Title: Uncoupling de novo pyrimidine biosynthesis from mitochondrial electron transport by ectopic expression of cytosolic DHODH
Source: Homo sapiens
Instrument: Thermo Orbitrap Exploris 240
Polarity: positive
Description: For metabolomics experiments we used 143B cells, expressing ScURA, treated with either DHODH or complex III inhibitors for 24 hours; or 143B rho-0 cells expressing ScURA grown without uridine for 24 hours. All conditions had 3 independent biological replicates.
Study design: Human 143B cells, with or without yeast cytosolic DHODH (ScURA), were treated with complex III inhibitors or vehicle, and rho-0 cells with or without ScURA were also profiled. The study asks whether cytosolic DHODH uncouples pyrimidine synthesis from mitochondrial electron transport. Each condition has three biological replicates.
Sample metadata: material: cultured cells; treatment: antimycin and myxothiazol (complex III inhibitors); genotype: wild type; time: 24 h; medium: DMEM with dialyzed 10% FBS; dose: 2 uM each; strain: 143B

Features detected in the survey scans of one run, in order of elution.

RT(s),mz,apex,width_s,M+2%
144,277.118,3.2e5,4,-
144,186.076,3.0e5,4,-
144,312.192,3.0e5,4,-
144,267.134,2.9e5,4,-
144,194.081,2.8e5,4,-
144,221.095,2.7e5,4,-
144,197.103,2.6e5,6,-
144,214.107,2.5e5,4,-
144,509.185,2.4e5,5,-
144,144.066,2.4e5,4,-
144,217.155,2.3e5,6,-
144,414.333,2.3e5,4,-
144,300.192,2.3e5,3,-
144,120.066,2.3e5,4,-
144,205.064,2.2e5,3,-
144,231.170,2.1e5,4,-
144,263.139,2.1e5,4,-
144,174.112,2.0e5,4,-
144,202.144,1.9e5,4,-
144,166.086,1.9e5,5,-
144,228.123,1.8e5,4,-
144,253.118,1.8e5,5,-
144,116.107,1.8e5,5,-
144,243.134,1.8e5,4,-
144,462.191,1.7e5,4,-
144,232.118,1.7e5,4,-
144,132.102,1.7e5,5,-
144,342.202,1.7e5,5,-
144,376.187,1.6e5,3,-
144,244.154,1.5e5,4,-
144,72.081,1.4e5,12,-
144,97.040,1.4e5,4,-
144,246.134,1.4e5,5,-
144,171.102,1.3e5,6,-
144,369.213,1.3e5,3,-
144,344.182,1.3e5,3,-
144,86.096,1.2e5,5,-
144,240.123,1.2e5,5,-
144,126.091,1.2e5,5,-
144,210.111,1.2e5,4,-
144,225.124,1.2e5,4,-
144,316.285,1.2e5,6,-
144,383.229,1.2e5,4,-
144,152.107,1.1e5,5,-
144,186.112,1.1e5,4,-
144,260.149,1.1e5,4,-
144,142.086,1.1e5,5,-
144,217.107,1.1e5,26,-
144,180.065,1.1e5,3,-
144,116.071,1.0e5,12,-
144,180.102,1.0e5,6,-
144,302.150,9.5e4,5,-
144,182.118,9.4e4,6,-
144,154.086,9.4e4,4,-
144,434.196,9.1e4,4,-
144,152.071,9.0e4,3,-
144,195.113,8.9e4,6,-
144,213.123,8.6e4,3,-
144,256.166,8.4e4,8,-
144,200.128,8.2e4,5,-
144,128.071,8.0e4,7,-
144,182.081,7.8e4,6,-
144,392.218,7.7e4,6,-
145,194.085,1.1e6,18,-
145,478.108,9.6e5,6,9
145,219.134,8.4e5,11,-
145,190.107,7.9e5,14,-
145,260.161,5.7e5,11,-
145,215.139,3.8e5,10,-
145,234.134,3.7e5,6,-
145,263.096,3.5e5,4,-
145,188.092,2.9e5,4,-
145,316.129,2.6e5,5,-
145,272.110,2.4e5,4,-
145,140.071,1.9e5,5,-
145,343.198,1.7e5,5,-
145,245.099,1.5e5,4,-
145,494.082,1.3e5,4,-
145,252.109,1.2e5,4,-
145,69.045,8.4e4,5,-
146,118.086,1.2e6,11,-
146,269.161,1.5e5,8,-
146,500.090,1.2e5,5,-
147,242.100,1.4e6,5,-
148,146.027,8.2e5,7,-
148,150.055,7.7e5,5,-
148,139.050,4.4e5,7,-
148,209.102,1.6e5,7,-
148,121.040,1.1e5,6,-
149,271.075,9.2e5,10,5
149,156.981,1.6e5,76,-
149,280.129,1.1e5,12,-
149,210.135,8.8e4,13,-
151,212.033,8.0e4,18,-
152,125.043,6.5e5,7,-
152,167.081,7.8e4,15,-
153,223.108,1.8e5,14,-
154,504.199,1.8e5,5,-
154,238.107,8.9e4,14,-
155,156.102,1.6e5,12,-
155,128.953,1.2e5,18,-
156,202.107,5.9e5,7,-
156,174.112,1.6e5,21,-
160,232.154,5.5e5,13,-
160,90.055,1.6e5,8,-
163,264.082,5.9e5,29,-
163,399.128,1.5e5,15,-
163,454.191,1.4e5,30,-
163,179.091,1.3e5,71,-
163,226.925,7.8e4,5,-
164,362.059,7.9e4,29,-
164,405.200,7.8e4,36,-
165,377.146,2.9e5,16,-
165,481.212,1.2e5,18,-
165,266.113,1.0e5,7,-
165,324.092,7.8e4,26,-
166,220.123,9.5e5,7,-
166,190.107,8.5e5,9,-
166,242.091,1.6e5,12,-
166,213.095,9.1e4,9,-
166,331.002,8.7e4,62,-
167,195.123,4.5e5,12,-
167,220.127,4.3e5,23,-
167,144.982,1.2e5,26,-
168,90.055,3.2e5,11,-
168,323.181,1.6e5,22,-
168,134.027,1.5e5,20,-
168,484.196,1.3e5,17,-
168,243.097,8.9e4,20,-
169,221.115,6.1e5,21,-
169,505.174,2.7e5,19,-
169,98.024,1.8e5,20,-
169,480.232,1.3e5,20,-
169,226.926,1.1e5,10,-
169,435.177,1.0e5,22,-
170,453.188,6.9e5,30,-
170,85.076,1.3e5,5,-
170,157.170,9.1e4,7,-
170,103.087,8.9e4,11,-
170,116.034,8.5e4,20,-
170,184.097,1.3e6,22,-
170,220.125,1.1e6,21,-
170,190.107,8.3e5,6,-
170,483.193,6.9e5,18,-
170,220.133,1.5e5,13,-
170,175.108,1.4e5,22,-
170,304.074,1.0e5,22,-
170,280.056,1.0e5,14,-
170,499.167,9.3e4,13,-
170,265.085,8.3e4,18,-
170,60.525,7.8e4,16,-
171,220.109,6.3e5,20,-
171,220.129,2.6e5,13,-
171,220.131,1.7e5,16,-
171,242.108,1.4e5,13,-
171,246.114,1.3e5,23,-
171,176.038,9.5e4,20,-
172,258.074,8.2e5,26,10
173,220.111,1.4e6,19,-
173,222.122,1.3e6,22,-
173,475.170,2.7e5,26,-
173,242.094,1.5e5,11,-
174,226.926,9.3e4,15,-
175,150.112,2.4e5,26,-
175,220.094,1.0e5,5,-
176,114.091,2.0e5,62,-
176,376.065,9.4e4,7,-
177,306.122,1.8e5,22,-
177,162.076,1.5e5,19,-
177,220.097,1.2e5,17,-
177,327.106,8.9e4,17,-
178,290.124,8.9e4,20,-
179,594.210,1.3e5,12,-
181,479.192,9.5e4,20,-
182,194.085,1.1e6,23,-
182,307.131,1.2e5,21,-
183,190.107,8.5e5,37,-
183,305.134,9.8e4,7,-
185,309.127,1.3e5,28,-
185,616.191,1.1e5,14,-
186,355.113,1.8e5,29,-
188,171.149,6.2e5,9,-
188,205.118,2.3e5,21,-
188,391.073,1.4e5,30,-
188,303.145,8.5e4,54,-
188,176.092,8.1e4,35,-
189,586.187,1.6e5,25,-
191,246.145,2.7e5,23,-
191,255.098,9.6e4,26,-
192,375.099,9.7e5,32,-
192,268.127,1.3e5,19,-
193,397.081,2.4e5,31,-
193,250.043,7.9e4,13,-
194,96.044,1.4e5,18,-
197,171.149,5.9e5,11,-
197,114.066,1.6e5,18,-
198,146.118,1.7e5,21,-
198,230.248,1.2e5,46,-
200,216.066,2.1e5,47,-
200,167.083,1.0e5,11,-
201,115.087,4.8e5,5,-
202,189.073,6.9e5,21,-
202,100.039,1.3e5,27,-
204,212.090,1.1e5,7,-
204,253.118,8.5e4,13,-
205,445.165,2.5e5,87,-
206,149.060,4.6e5,8,-
206,130.050,4.0e5,11,-
206,263.110,1.4e5,25,-
206,276.144,1.1e5,23,-
207,250.051,6.5e5,182,9
208,294.155,3.2e5,20,-
210,193.095,2.1e5,34,-
210,227.139,8.3e4,25,-
211,175.108,8.5e4,20,-
211,459.286,7.7e4,22,-
211,212.100,1.0e5,29,-
211,315.301,9.7e4,35,-
211,316.137,9.1e4,18,-
211,478.255,8.3e4,16,-
212,166.078,1.8e5,13,-
212,421.138,1.4e5,21,-
212,212.088,1.2e5,14,-
212,406.207,1.2e5,20,-
212,91.054,1.1e5,6,-
212,554.159,9.0e4,7,-
213,210.050,1.1e6,20,-
213,171.149,6.3e5,29,-
213,259.069,5.5e5,12,-
213,166.095,2.8e5,11,-
213,405.222,2.0e5,21,-
213,409.067,1.6e5,13,-
213,232.129,1.4e5,25,-
213,254.111,1.1e5,31,-
213,77.039,9.1e4,10,-
213,315.165,7.7e4,24,-
214,149.060,1.3e6,8,-
214,237.087,1.2e6,14,-
214,332.170,1.6e5,17,-
214,761.589,1.0e5,23,-
214,732.554,9.4e4,7,-
214,244.064,8.9e4,21,-
214,204.042,8.0e4,15,-
215,103.054,7.0e5,15,-
215,207.113,2.5e5,16,-
215,552.164,1.9e5,11,-
215,241.128,1.8e5,22,-
215,226.926,1.3e5,20,-
215,353.147,1.2e5,13,-
215,91.054,1.2e5,7,-
215,331.165,1.1e5,7,-
215,219.033,9.2e4,17,-
216,131.049,7.2e5,14,-
216,167.083,7.0e5,14,-
216,190.086,6.5e5,15,-
216,188.068,6.1e5,12,-
216,195.123,5.1e5,68,-
216,107.049,2.6e5,13,-
216,178.006,1.8e5,17,-
216,362.086,1.1e5,30,-
216,411.063,1.0e5,9,-
216,397.111,1.0e5,15,-
216,121.078,8.6e4,15,-
216,739.225,7.8e4,13,-
217,404.218,7.4e5,20,-
217,262.119,2.3e5,17,-
217,760.586,2.1e5,95,-
217,150.063,1.7e5,15,-
217,377.174,1.6e5,20,-
217,387.085,1.4e5,11,-
217,211.054,1.3e5,15,-
217,281.051,1.3e5,14,-
217,786.601,9.6e4,24,-
218,361.075,1.5e5,20,-
218,213.095,1.4e5,17,-
218,284.101,1.4e5,21,-
218,212.089,1.2e5,14,-
218,548.297,9.0e4,16,-
218,144.081,8.5e4,14,-
218,83.060,8.0e4,25,-
218,148.076,7.9e4,16,-
219,166.090,1.2e6,13,-
219,166.057,1.8e5,9,-
219,196.080,1.6e5,61,-
219,189.073,1.5e5,9,-
219,169.094,9.1e4,16,-
220,203.103,7.5e5,32,-
220,228.098,2.0e5,33,-
220,120.084,1.8e5,10,-
221,319.055,1.4e5,18,-
221,350.290,1.1e5,25,-
222,121.084,1.4e6,4,-
222,133.105,1.4e6,8,-
222,186.076,2.8e5,32,-
222,384.177,1.5e5,16,-
222,371.193,9.1e4,37,-
222,341.182,9.1e4,60,-
224,167.084,4.1e5,6,-
224,255.145,1.7e5,46,-
224,212.089,1.2e5,46,-
224,114.055,1.0e5,36,-
224,354.036,8.3e4,8,-
225,133.099,1.1e5,9,-
226,88.076,2.4e5,11,-
226,258.991,1.2e5,35,-
227,319.140,1.5e5,32,-
228,107.967,8.7e4,37,-
231,221.092,1.2e5,23,-
232,130.050,1.4e6,14,-
234,201.087,1.1e5,29,-
235,88.076,1.0e6,11,-
235,132.098,5.2e5,4,-
235,84.044,1.3e5,48,-
235,132.123,7.9e4,5,-
236,318.300,8.0e4,37,-
237,161.092,1.9e5,36,-
238,171.149,6.2e5,11,-
238,174.014,6.1e5,45,-
238,132.098,5.5e5,5,-
239,129.102,1.2e5,15,-
239,132.080,8.4e4,9,-
241,130.050,1.0e6,15,-
241,187.108,3.8e5,30,-
241,217.118,1.5e5,36,-
241,132.091,1.0e5,8,-
242,195.123,4.2e5,6,-
243,118.086,5.5e5,11,-
243,385.102,3.2e5,47,-
244,325.038,3.4e5,40,-
244,132.124,9.1e4,5,-
246,444.271,9.7e4,52,-
247,220.118,6.3e5,4,-
247,319.116,3.6e5,4,-
247,270.075,2.1e5,4,-
247,341.098,1.5e5,10,-
247,321.112,1.4e5,7,-
247,450.211,1.4e5,13,-
247,514.312,1.2e5,51,-
248,132.095,2.3e5,12,-
248,132.122,1.9e5,6,-
248,132.080,1.4e5,10,-
248,202.071,1.2e5,47,-
248,327.166,8.1e4,35,-
249,173.128,2.5e5,22,-
249,396.332,1.2e5,126,-
249,132.089,9.9e4,12,-
250,134.106,6.5e5,45,-
250,270.145,1.7e5,83,-
250,132.086,8.5e4,9,-
251,132.097,4.7e5,17,-
251,350.192,1.6e5,38,-
251,536.126,1.0e5,29,-
252,204.123,1.1e6,29,-
252,190.107,9.4e5,26,-
252,257.053,2.8e5,41,-
252,211.069,2.7e5,44,-
252,316.285,8.6e4,22,-
253,87.094,1.0e5,24,-
254,130.159,8.1e5,18,-
254,162.076,2.5e5,19,-
254,371.237,2.3e5,54,-
254,242.083,1.8e5,42,-
255,263.061,1.2e5,39,-
256,190.107,9.3e5,6,-
256,303.056,4.4e5,42,-
256,220.101,2.9e5,47,-
256,205.126,9.9e4,33,-
258,184.060,2.2e5,47,-
259,191.103,1.4e5,25,-
260,118.086,1.2e6,9,-
260,209.092,9.5e5,22,-
261,87.100,1.0e6,7,-
261,171.149,6.3e5,17,-
261,192.065,2.8e5,23,-
263,307.185,8.2e4,174,-
263,195.123,4.9e5,19,-
263,69.070,3.9e5,8,-
263,231.074,1.3e5,22,-
264,98.071,1.1e6,4,-
264,101.071,3.2e5,5,-
264,194.118,3.1e5,130,-
264,210.095,9.4e4,25,-
265,127.073,1.3e5,17,-
266,371.316,9.7e4,97,-
267,132.123,1.4e5,9,-
267,253.056,8.2e4,17,-
268,370.234,1.0e6,57,-
268,80.050,1.1e5,21,-
269,69.070,5.3e5,18,-
270,132.105,1.2e6,14,-
270,132.081,1.6e5,13,-
271,171.149,6.1e5,29,-
271,195.123,4.6e5,8,-
272,354.029,1.1e5,13,-
272,87.094,8.6e4,13,-
273,389.203,1.9e5,19,-
273,176.066,1.7e5,19,-
274,132.107,2.7e5,18,-
274,185.048,8.2e4,18,-
275,104.053,8.3e5,12,-
